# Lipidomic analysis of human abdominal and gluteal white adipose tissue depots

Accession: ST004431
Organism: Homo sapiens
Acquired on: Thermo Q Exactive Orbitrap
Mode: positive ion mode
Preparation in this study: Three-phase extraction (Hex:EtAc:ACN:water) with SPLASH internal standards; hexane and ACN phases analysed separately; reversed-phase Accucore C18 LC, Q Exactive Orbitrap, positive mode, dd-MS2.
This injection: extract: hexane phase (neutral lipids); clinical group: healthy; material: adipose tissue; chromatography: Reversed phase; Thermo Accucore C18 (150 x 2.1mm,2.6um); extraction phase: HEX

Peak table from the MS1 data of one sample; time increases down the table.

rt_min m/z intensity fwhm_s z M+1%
23.12 523.4732 2.2e5 53 - -
23.12 528.4277 1.8e5 11 - -
23.16 853.7399 1.3e6 11 - -
23.16 895.7745 1.3e6 16 1 63
23.16 516.4274 1.1e6 602 1 36
23.16 939.7796 7.9e5 18 1 74
23.16 942.7378 5.7e5 18 - -
23.16 991.7912 5.7e5 16 1 56
23.16 591.5720 4.4e5 21 - -
23.16 619.5673 3.5e5 21 - -
23.16 924.8544 2.5e5 16 - -
23.16 380.3379 2.5e5 586 - -
23.16 996.8974 2.1e5 37 - -
23.16 778.6571 1.9e5 11 - -
23.16 500.3957 1.9e5 42 - -
23.16 488.3592 1.9e5 13 - -
23.16 252.1890 1.8e5 13 - -
23.21 874.8246 9.1e5 13 1 59
23.21 339.2900 5.8e5 710 - -
23.21 813.7337 5.1e5 10 - -
23.21 378.2494 4.8e5 194 - -
23.21 994.7329 2.6e5 11 - -
23.21 766.6933 2.1e5 153 - -
23.21 401.2178 1.9e5 16 - -
23.25 819.7823 9.8e5 16 1 63
23.25 949.8213 8.4e5 24 1 53
23.25 980.8645 5.1e5 13 1 88
23.25 565.5208 3.8e5 10 - -
23.25 818.7246 3.4e5 53 - -
23.25 699.2572 2.7e5 42 - -
23.29 537.5247 1.3e6 13 1 43
23.29 1031.8238 7.0e5 13 1 75
23.29 887.7483 3.4e5 13 - -
23.29 795.7279 2.9e5 197 - -
23.29 1021.7957 1.9e5 13 - -
23.29 826.7783 1.9e5 42 - -
23.29 288.2539 1.7e5 568 - -
23.34 892.9262 8.8e5 16 - -
23.34 593.5512 4.2e5 16 - -
23.34 639.5769 3.9e5 586 - -
